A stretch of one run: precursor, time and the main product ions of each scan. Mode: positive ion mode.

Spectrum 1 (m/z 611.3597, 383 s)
+++ (> 50 %): [611.3535]
+ (≤ 10 %): [140.0417; 183.1514; 215.0622; 231.0561; 235.1579; 251.0897; 277.0974; 302.1424; 313.9547; 327.1442; 353.1023; 377.8741; 391.2201; 391.3185; 405.9237; 491.7277; 499.1516; 500.1881; 536.2344; 542.3254; 555.3279; 567.3171; 568.3328; 569.2866; 582.0975; 608.2499; 609.4990]

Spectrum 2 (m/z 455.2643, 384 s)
+++ (> 50 %): [455.2609]
++ (10–50 %): [315.1818; 385.1769; 441.3219; 453.2636]
+ (≤ 10 %): [109.1011; 158.8979; 178.0727; 187.1482; 197.0997; 199.1698; 249.0787; 259.2401; 270.2456; 277.2224; 284.1707; 301.1275; 316.9626; 381.1733; 387.0902; 412.3602; 417.1223; 422.7255; 430.7955; 442.2921; 448.1288; 448.2256; 453.1662]

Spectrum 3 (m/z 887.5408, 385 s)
+++ (> 50 %): [887.5345]
+ (≤ 10 %): [289.1645; 303.1641; 307.1794; 307.3713; 319.0390; 380.9213; 444.1068; 472.2477; 476.8300; 495.2517; 537.9231; 551.3589; 552.3483; 589.3275; 589.5352; 699.1196; 723.4216; 726.3095; 746.3816; 789.6824; 823.5702; 843.4896; 855.3914; 879.3564; 882.9718; 883.5756; 885.5842]

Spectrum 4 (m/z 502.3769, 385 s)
+++ (> 50 %): [359.2057; 485.3476; 502.3746]
++ (10–50 %): [121.0653; 259.1176; 291.2333; 335.2554; 380.1649; 381.1833; 397.1690; 398.1788; 415.1806; 420.1877; 421.2191; 428.8446; 433.1981; 438.2036; 457.2081; 486.3478; 487.3475]
+ (≤ 10 %): [113.0568; 133.0925; 274.2229; 360.2124; 435.2344; 439.1968; 460.6860; 477.2429]

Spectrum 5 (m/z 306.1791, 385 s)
+++ (> 50 %): [306.1771]
++ (10–50 %): [139.0498; 233.0705; 277.0918]
+ (≤ 10 %): [105.0712; 135.0821; 137.8369; 147.0609; 152.0634; 153.0946; 169.0262; 174.0671; 179.1154; 190.0509; 203.1101; 238.1492; 250.1511; 259.0835; 263.1127; 264.1629; 265.0725; 266.0746; 284.0738; 285.1649; 287.1612; 299.1477; 303.3478; 304.2427]

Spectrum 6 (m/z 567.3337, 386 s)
+++ (> 50 %): [567.3320]
+ (≤ 10 %): [135.0986; 149.0638; 163.0265; 189.0371; 212.1660; 226.9630; 233.1093; 251.0811; 294.9296; 328.1936; 354.2075; 359.9914; 372.1716; 374.1515; 384.8512; 418.2381; 435.2695; 437.3147; 457.4677; 484.1552; 497.7626; 520.2191; 523.2980; 556.7564; 564.8151; 565.2322; 565.3348]

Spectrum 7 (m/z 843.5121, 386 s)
+++ (> 50 %): [843.5093]
+ (≤ 10 %): [166.0591; 226.9641; 242.0195; 310.0819; 345.1573; 349.2436; 427.1698; 433.4114; 439.2353; 459.3637; 480.1393; 481.3655; 557.0100; 604.5814; 609.7842; 641.8729; 652.2606; 669.3107; 676.2999; 684.2675; 737.1367; 746.5952; 759.9111; 788.3928; 835.3788; 841.4212; 841.9580]

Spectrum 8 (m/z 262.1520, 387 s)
+++ (> 50 %): [262.1516]
+ (≤ 10 %): [118.0346; 121.0481; 139.0618; 145.0178; 147.0829; 149.0420; 177.0444; 179.9718; 189.0400; 190.0430; 197.0976; 199.7832; 207.0548; 208.0602; 216.0622; 218.2088; 227.0601; 231.1113; 233.0725; 234.0796; 236.0934; 237.0607; 240.1375; 245.2313; 251.0818; 260.2899]

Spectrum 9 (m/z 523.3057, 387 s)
+++ (> 50 %): [523.3063]
++ (10–50 %): [520.2917]
+ (≤ 10 %): [171.1314; 187.0454; 251.0937; 270.2367; 284.1683; 323.0762; 346.2266; 351.1392; 354.3011; 385.1810; 386.1797; 388.1651; 399.1454; 406.7033; 407.3376; 409.4531; 443.1531; 453.1605; 454.2215; 462.1831; 474.7300; 493.2840; 498.5044; 500.7864; 521.1728; 521.3454]

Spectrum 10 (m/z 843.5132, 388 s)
+++ (> 50 %): [843.5085]
+ (≤ 10 %): [158.9584; 172.0826; 199.0943; 220.9301; 222.9639; 235.0636; 235.2131; 243.1845; 271.1398; 285.2456; 297.1889; 372.1670; 385.1782; 475.8136; 477.2168; 482.1638; 507.3309; 542.6367; 543.2163; 657.4639; 672.7942; 748.3782; 773.4260; 782.1285; 816.3615; 839.5500; 841.4781]

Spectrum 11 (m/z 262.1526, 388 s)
+++ (> 50 %): [262.1528]
++ (10–50 %): [145.0148; 189.0427; 240.1387]
+ (≤ 10 %): [94.0237; 100.9940; 107.0880; 108.0912; 118.0399; 129.1647; 145.1006; 146.0231; 161.0123; 161.0679; 191.0453; 196.1010; 205.0518; 207.0515; 213.0419; 220.8650; 221.1490; 229.1154; 230.1165; 233.0700; 237.0694; 240.8007; 242.1305; 260.1570]

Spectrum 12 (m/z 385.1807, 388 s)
+++ (> 50 %): [385.1782]
++ (10–50 %): [341.2128]
+ (≤ 10 %): [133.0934; 136.0623; 144.0645; 182.9040; 215.9652; 217.1953; 227.1466; 230.1105; 279.1612; 279.2709; 296.1024; 315.1869; 342.2130; 343.7899; 344.7647; 359.2096; 360.2361; 361.2263; 365.3342; 374.7360; 376.2245; 383.2709]

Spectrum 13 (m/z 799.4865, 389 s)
+++ (> 50 %): [799.4805]
+ (≤ 10 %): [137.9861; 140.1451; 207.1426; 211.1516; 246.0941; 271.1489; 300.2148; 347.0841; 356.0246; 379.4380; 402.7378; 427.1800; 433.2146; 529.3839; 564.8264; 600.0996; 607.1059; 635.4374; 637.0990; 742.2966; 744.4561; 756.4716; 795.5257; 796.5248; 797.3266; 797.4243; 797.8872]

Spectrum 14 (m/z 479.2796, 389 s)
+++ (> 50 %): [479.2741]
++ (10–50 %): [213.0657; 415.1699; 438.2025; 477.3299]
+ (≤ 10 %): [125.0986; 155.0827; 158.0985; 190.0586; 214.0154; 214.8810; 226.0575; 259.1404; 262.1541; 301.8272; 325.2351; 347.2402; 393.1743; 408.2417; 417.1989; 421.1909; 433.1649; 433.1931; 450.2358; 453.4349; 453.6892; 475.1933; 477.3980]

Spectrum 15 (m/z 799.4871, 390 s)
+++ (> 50 %): [799.4800]
+ (≤ 10 %): [130.9871; 158.9957; 175.0780; 175.1581; 190.1219; 227.0922; 233.1905; 272.1693; 276.1068; 353.2068; 371.1628; 385.1895; 386.1828; 405.3224; 545.8857; 566.2800; 595.2983; 607.5186; 658.3663; 661.8892; 680.2727; 695.3823; 795.5267; 796.5288; 797.2808; 797.8052; 797.8926]

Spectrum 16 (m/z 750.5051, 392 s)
+++ (> 50 %): [750.4980]
++ (10–50 %): [193.1250; 216.9051; 233.1914; 277.2184; 341.2155; 386.1773; 390.1586; 695.4254; 704.2436; 733.4764; 746.4415]
+ (≤ 10 %): [182.0840; 226.9367; 243.9516; 275.2350; 319.2200; 331.1740; 337.1363; 359.2132; 392.1699; 437.8591; 445.1391; 450.9733; 602.7563; 657.3772; 709.3544; 714.0424]

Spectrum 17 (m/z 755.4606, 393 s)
+++ (> 50 %): [755.4573]
+ (≤ 10 %): [751.5016; 752.5023; 753.5296]

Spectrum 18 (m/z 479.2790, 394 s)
+++ (> 50 %): [479.2839]
++ (10–50 %): [78.0006; 107.0346; 240.1344; 245.1157; 347.0338; 357.7289; 381.1547; 392.0598; 395.1275; 397.1714; 398.0126; 407.2528; 415.1774; 419.7529; 421.1934; 434.2664; 435.2606; 440.9882; 447.2707; 449.2763; 450.2774; 456.2117; 457.2117; 464.3671; 472.1789; 476.2940; 477.7738]

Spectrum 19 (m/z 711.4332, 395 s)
+++ (> 50 %): [711.4301]
+ (≤ 10 %): [153.0552; 190.1277; 202.9341; 226.9517; 228.1344; 315.2010; 326.3173; 341.2707; 342.0321; 350.1808; 372.1555; 386.1797; 490.2864; 515.3817; 539.2609; 546.8914; 564.3221; 577.3499; 609.2966; 639.4019; 651.3905; 686.2144; 690.2762; 697.4211; 699.9250; 707.4775; 708.3761]

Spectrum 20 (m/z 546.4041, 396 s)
+++ (> 50 %): [529.3719; 546.4005]
++ (10–50 %): [133.0881; 134.0971; 142.0868; 177.1132; 221.1416; 226.1183; 247.2073; 291.2310; 339.2015; 388.2591; 389.2665; 403.2315; 404.2336; 432.7964; 433.2946; 433.7986; 477.3350; 481.3231; 481.8245; 530.3767; 531.3804]
+ (≤ 10 %): [135.1189; 162.0910; 244.1317; 275.1795; 335.2684]

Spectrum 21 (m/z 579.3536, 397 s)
+++ (> 50 %): [579.3493]
+ (≤ 10 %): [128.0722; 151.0820; 155.0731; 194.1604; 211.0623; 230.1042; 246.0852; 267.2117; 300.0873; 309.2439; 310.1089; 317.0796; 347.1036; 380.2881; 385.1780; 399.6692; 415.1899; 452.0807; 495.2113; 501.1189; 509.5111; 518.3219; 554.7326; 557.2900; 572.3154; 576.4046; 577.5548]

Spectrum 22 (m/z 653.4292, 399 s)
+++ (> 50 %): [653.4215]
++ (10–50 %): [385.1861; 497.2639; 568.2634; 651.4100]
+ (≤ 10 %): [145.0190; 191.1854; 207.1429; 238.1305; 246.1133; 259.1152; 276.0970; 297.2435; 317.1646; 319.1488; 321.1607; 333.1393; 432.2259; 504.2555; 521.1993; 550.2697; 551.2489; 553.2992; 566.2614; 569.3611; 609.3204; 650.2017; 650.8311]

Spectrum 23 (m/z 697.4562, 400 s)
+++ (> 50 %): [697.4504]
++ (10–50 %): [538.5411; 541.7556; 626.2714]
+ (≤ 10 %): [95.0860; 123.0947; 129.0673; 197.0886; 202.1241; 247.0414; 254.1166; 332.1884; 338.2366; 352.2539; 373.2308; 412.2228; 415.1453; 431.2418; 443.1003; 450.2630; 469.2333; 519.3735; 546.2347; 583.2216; 633.9744; 652.1721; 653.1279; 661.4135]

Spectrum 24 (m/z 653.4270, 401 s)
+++ (> 50 %): [653.4240]
++ (10–50 %): [568.2644]
+ (≤ 10 %): [185.0820; 202.0872; 215.0796; 261.2368; 269.0821; 272.8493; 369.2357; 380.2645; 393.2339; 432.1843; 435.2512; 439.2210; 481.2442; 485.9678; 519.0059; 519.2416; 521.1570; 533.2658; 569.2458; 606.3958; 613.3893; 615.3475; 620.3288; 627.3123; 637.2754; 648.3807]

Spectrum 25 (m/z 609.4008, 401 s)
+++ (> 50 %): [609.3970]
++ (10–50 %): [607.3739]
+ (≤ 10 %): [91.1247; 133.0656; 134.0983; 158.9581; 159.1237; 231.1013; 243.1220; 271.1706; 360.1296; 367.1388; 386.1860; 388.7597; 400.3654; 468.1516; 475.2486; 504.1167; 509.2811; 515.1006; 535.2622; 537.1700; 541.3338; 546.7833; 600.7829; 605.4196; 606.4173; 607.7637]

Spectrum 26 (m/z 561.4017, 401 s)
+++ (> 50 %): [561.3975]
++ (10–50 %): [109.0927; 173.1019; 257.0753; 327.2088; 410.2451; 435.2802; 447.1390; 506.2592]
+ (≤ 10 %): [107.0467; 143.0889; 158.9606; 214.9337; 226.9542; 231.1376; 239.0710; 274.1097; 289.2114; 339.1557; 363.1610; 407.1955; 418.1103; 457.2786; 477.2942; 519.5500; 534.2773; 541.3523; 558.4197]

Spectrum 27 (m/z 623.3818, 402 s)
+++ (> 50 %): [623.3782]
++ (10–50 %): [459.4381]
+ (≤ 10 %): [109.1053; 123.1125; 144.9304; 150.1051; 153.0551; 220.9388; 241.1064; 258.0976; 301.1471; 328.1530; 349.2054; 349.6779; 388.4045; 405.4117; 425.4469; 441.4298; 460.4398; 473.7578; 508.2004; 510.2437; 543.3875; 590.4677; 600.8665; 605.3873; 620.4308; 621.2773]

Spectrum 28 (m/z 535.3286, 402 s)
+++ (> 50 %): [535.3270]
+ (≤ 10 %): [109.1011; 122.0746; 167.0860; 175.0819; 180.0994; 182.0382; 190.1238; 198.0901; 236.1356; 241.1558; 249.0474; 329.1575; 335.1475; 339.1267; 355.7437; 396.2590; 415.1833; 417.7039; 430.7173; 447.2573; 491.2426; 492.2135; 497.3048; 499.2319; 510.2527; 516.6018; 533.3151]

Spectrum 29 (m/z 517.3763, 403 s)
+++ (> 50 %): [517.3704]
+ (≤ 10 %): [121.1025; 122.1098; 136.9573; 141.0539; 186.0826; 193.0944; 210.1671; 213.0707; 255.1074; 258.1264; 264.9200; 276.1070; 328.2755; 385.1895; 392.1931; 421.1943; 434.2007; 436.7559; 448.1880; 449.1575; 453.9191; 454.1665; 459.3027; 477.1999; 497.4061; 514.9070; 515.3585]

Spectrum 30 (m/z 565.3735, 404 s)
+++ (> 50 %): [565.3692]
++ (10–50 %): [563.3458]
+ (≤ 10 %): [109.1011; 132.9945; 153.1338; 157.0770; 177.1629; 178.1311; 183.0383; 214.0827; 232.0918; 241.2206; 243.1159; 243.1593; 254.1768; 375.2519; 404.2134; 438.6917; 448.2214; 465.2569; 482.3293; 486.5254; 500.9406; 503.5005; 515.2726; 530.7920; 550.3586; 562.3988]

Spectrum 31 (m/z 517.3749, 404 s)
+++ (> 50 %): [517.3719]
++ (10–50 %): [199.1530; 393.1828]
+ (≤ 10 %): [113.0609; 131.9798; 179.1339; 198.1096; 201.0024; 208.0949; 224.1330; 265.1435; 280.9993; 288.9002; 294.1635; 307.1128; 313.1688; 333.2955; 381.1966; 384.2411; 387.6581; 399.2992; 430.1968; 437.2341; 477.1858; 493.5917; 495.2201; 514.2838; 515.1054]

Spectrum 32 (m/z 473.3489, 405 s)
+++ (> 50 %): [473.3445]
+ (≤ 10 %): [131.9979; 153.1656; 158.1085; 178.1203; 197.0855; 219.1171; 234.0724; 248.1057; 249.1600; 254.1194; 273.1516; 296.1941; 310.6765; 324.8872; 343.2395; 392.8628; 393.3639; 394.1379; 404.2010; 417.6910; 418.2646; 425.3518; 429.1403; 433.1899; 440.3517; 468.9612; 471.3345]

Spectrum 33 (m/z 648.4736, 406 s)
+++ (> 50 %): [287.1470; 648.4716]
++ (10–50 %): [107.0878; 147.0364; 172.0404; 221.1396; 251.1998; 255.1579; 257.7904; 303.2639; 333.1752; 335.0450; 345.1815; 350.2879; 357.1446; 375.1975; 395.7317; 456.2958; 468.2849; 534.1804; 551.4650; 551.7782; 622.6155; 631.4374; 632.2761; 634.2160; 634.7656; 646.4716]

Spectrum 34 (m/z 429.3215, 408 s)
+++ (> 50 %): [429.3185]
+ (≤ 10 %): [111.0845; 148.0346; 191.9341; 226.9521; 257.1515; 283.9956; 305.8474; 310.1397; 313.1996; 314.2784; 321.2277; 323.1745; 331.2090; 349.1747; 364.2573; 366.2502; 371.1797; 374.1763; 382.2105; 382.2534; 385.1862; 387.1855; 401.2827; 405.1613; 407.2269; 426.2753; 427.3078]

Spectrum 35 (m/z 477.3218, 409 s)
+++ (> 50 %): [477.3186]
++ (10–50 %): [366.2956]
+ (≤ 10 %): [142.0859; 156.0730; 188.0607; 188.0855; 197.0881; 219.2082; 235.1543; 243.1122; 266.0834; 266.1743; 268.1031; 293.1398; 306.1259; 337.1608; 347.8076; 350.1497; 361.2516; 367.2984; 377.1927; 390.2083; 415.1696; 434.4454; 461.4706; 473.9601; 474.3399; 475.3027]

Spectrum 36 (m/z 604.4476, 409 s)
+++ (> 50 %): [263.1251; 604.4410]
++ (10–50 %): [165.1081; 167.1036; 200.0551; 219.0697; 253.1113; 261.2203; 289.9288; 303.2358; 330.9048; 333.1349; 365.2645; 366.3002; 390.3419; 396.2540; 417.2188; 417.2473; 447.2584; 448.0435; 474.3242; 503.1913; 515.7187; 542.2686; 555.7253; 565.3322; 587.4155; 594.3701]

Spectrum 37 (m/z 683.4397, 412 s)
+++ (> 50 %): [683.4338]
++ (10–50 %): [366.3001; 381.1456; 539.2101; 554.2555; 681.2656]
+ (≤ 10 %): [124.9918; 155.0927; 195.0763; 259.1340; 266.1681; 315.1048; 337.1646; 339.2218; 344.2282; 344.3207; 395.3002; 452.2281; 457.2314; 467.0754; 514.1611; 521.3883; 538.0693; 549.8677; 568.2465; 580.2017; 655.7130; 665.2771]

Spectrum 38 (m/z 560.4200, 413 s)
+++ (> 50 %): [543.3838; 560.4149]
++ (10–50 %): [165.0979; 177.1307; 195.0494; 208.1747; 211.0964; 215.0967; 215.1901; 253.1429; 259.2395; 265.1720; 274.2410; 287.2579; 309.2046; 315.1879; 321.1099; 390.1964; 403.2432; 404.2284; 407.8253; 422.2294; 444.2938; 453.1591; 496.1493; 528.8163; 532.2129; 544.3853]

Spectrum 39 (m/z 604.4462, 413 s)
+++ (> 50 %): [145.0569; 151.1500; 173.0099; 177.1146; 191.1739; 264.1424; 268.3019; 314.0772; 323.0313; 332.2383; 341.2546; 358.6726; 359.2043; 387.2732; 405.1131; 409.3258; 468.2626; 493.2103; 509.2627; 537.3211; 538.2971; 546.8846; 566.7856; 579.1708; 587.4285; 593.2594; 601.4892; 604.4413]

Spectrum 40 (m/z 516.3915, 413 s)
+++ (> 50 %): [133.0860; 157.1115; 177.1122; 190.0858; 216.1458; 233.1869; 239.1166; 264.0842; 278.2166; 294.1833; 305.2423; 305.2658; 335.2558; 351.3087; 358.1941; 359.2068; 375.2258; 393.1751; 393.2173; 419.6938; 435.2503; 470.1896; 475.2433; 499.3629]
++ (10–50 %): [135.1163; 217.1182; 289.1093; 335.1246]

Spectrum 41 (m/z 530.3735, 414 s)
+++ (> 50 %): [530.3699]
++ (10–50 %): [105.0749; 109.0634; 131.0051; 133.0859; 135.0770; 153.0522; 169.0489; 177.1149; 223.1326; 233.1870; 255.1576; 261.0628; 275.2340; 332.1602; 375.2126; 423.3467; 497.3399; 527.3943]
+ (≤ 10 %): [87.0451; 154.0608; 337.1826; 349.1822; 397.1935; 402.2265; 423.2070; 495.2722; 523.0388]

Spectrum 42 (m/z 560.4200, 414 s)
+++ (> 50 %): [543.3862; 560.4141]
++ (10–50 %): [119.0480; 133.0861; 134.1027; 145.0953; 149.0970; 165.0826; 171.0706; 192.0720; 195.0650; 209.1120; 234.1270; 235.1288; 263.1251; 281.2289; 287.1569; 289.1398; 316.2466; 330.8578; 357.2345; 433.9768; 455.2974; 462.1721; 471.2001; 528.8304; 540.8006; 544.3933]

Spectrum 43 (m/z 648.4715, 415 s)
+++ (> 50 %): [349.1724; 607.1777; 628.2687; 645.3992; 648.4620]
++ (10–50 %): [145.0977; 149.1359; 201.1656; 223.0613; 242.0058; 252.2288; 288.1627; 298.1699; 299.1776; 348.2160; 367.3022; 465.2146; 491.0341; 496.2382; 528.2356; 533.2236; 543.2284; 553.2899; 583.1290; 597.7664; 630.5603; 632.4207; 646.8351]

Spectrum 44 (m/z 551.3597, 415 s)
+++ (> 50 %): [551.3556]
+ (≤ 10 %): [128.1533; 175.1476; 195.1154; 199.1003; 217.0703; 233.1085; 271.3239; 303.1394; 309.1808; 405.2142; 409.0127; 418.2121; 425.2209; 465.2441; 480.2292; 506.2683; 508.3347; 519.3705; 520.2808; 521.2571; 529.3898; 531.3697; 537.4885; 545.3140; 549.2520; 549.3318; 549.4145]

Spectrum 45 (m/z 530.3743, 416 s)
+++ (> 50 %): [530.3672]
++ (10–50 %): [139.1505; 163.0818; 165.0891; 174.1325; 198.0844; 205.1057; 209.1152; 255.1581; 260.1509; 277.2057; 291.2334; 314.6602; 348.1721; 354.0227; 379.3376; 401.2177; 403.0778; 448.2297; 448.9125; 483.1993; 489.3782; 503.2593; 513.3430; 516.2758; 517.0357; 526.9018; 528.3234]

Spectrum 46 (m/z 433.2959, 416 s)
+++ (> 50 %): [433.2917]
++ (10–50 %): [390.8108]
+ (≤ 10 %): [111.0847; 141.1105; 163.1123; 171.0631; 184.8899; 191.1000; 195.0321; 202.1664; 226.9517; 240.0906; 255.1358; 269.1605; 288.9137; 291.8029; 351.3318; 354.2774; 365.2029; 392.0549; 410.2170; 431.2661]

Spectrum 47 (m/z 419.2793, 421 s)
+++ (> 50 %): [419.2775]
++ (10–50 %): [156.0336; 309.2021; 338.9984; 350.9010; 353.2033; 361.1957; 377.1858; 403.3846; 417.2634; 417.2908]
+ (≤ 10 %): [193.1856; 213.1898; 232.0857; 242.0775; 257.1297; 265.0657; 283.1585; 288.9206; 306.1963; 351.2465; 364.1556; 365.1588; 374.2388; 396.1916; 397.1795; 401.1924; 416.3338]

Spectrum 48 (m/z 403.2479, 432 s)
+++ (> 50 %): [403.2441]
++ (10–50 %): [401.2334]
+ (≤ 10 %): [137.0991; 173.1435; 174.0797; 185.0547; 192.8948; 201.0048; 212.0692; 229.1869; 282.0673; 293.1297; 327.1328; 347.2772; 358.6691; 364.1966; 367.1421; 384.2482; 387.0934; 387.7318; 396.7495]

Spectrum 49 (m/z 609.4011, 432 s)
+++ (> 50 %): [609.3934]
++ (10–50 %): [607.2888]
+ (≤ 10 %): [129.0693; 140.1286; 142.9364; 142.9555; 155.0678; 156.0880; 199.1021; 253.0513; 264.1297; 283.1512; 299.1846; 339.0673; 364.0903; 367.1344; 367.1743; 381.1299; 389.2223; 392.3042; 422.7492; 469.2539; 471.2261; 508.2800; 510.2695; 554.5861; 568.4075; 575.4511]

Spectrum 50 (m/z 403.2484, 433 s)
+++ (> 50 %): [403.2452]
+ (≤ 10 %): [166.0506; 181.1261; 214.0882; 225.1199; 229.1990; 257.7104; 258.1003; 279.0839; 290.1866; 291.1162; 308.1350; 320.1552; 324.1808; 348.6694; 354.8877; 369.3189; 370.7889; 371.7015; 384.2054; 386.3694; 391.2406; 395.6799; 396.0205; 396.7496; 398.3606; 400.2455; 401.2184]

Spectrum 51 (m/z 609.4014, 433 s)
+++ (> 50 %): [609.3941]
+ (≤ 10 %): [142.9341; 156.0756; 160.0462; 229.0725; 240.1242; 242.9294; 248.1620; 259.1212; 273.2370; 313.2951; 321.0603; 381.1999; 392.3121; 403.2491; 404.9293; 417.2069; 437.3374; 485.8357; 508.4057; 526.1567; 532.2547; 541.3517; 550.2504; 569.2667; 569.3528; 579.1570; 606.5176]

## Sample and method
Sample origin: Cyanobacteria
Acquired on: maXis
Study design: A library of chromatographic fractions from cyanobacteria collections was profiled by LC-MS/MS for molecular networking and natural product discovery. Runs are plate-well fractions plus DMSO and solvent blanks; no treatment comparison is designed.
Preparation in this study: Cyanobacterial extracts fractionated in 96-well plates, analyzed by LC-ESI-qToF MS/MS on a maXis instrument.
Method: LC-ESI-qToF MS/MS, maXis
Data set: Cyanobacteria
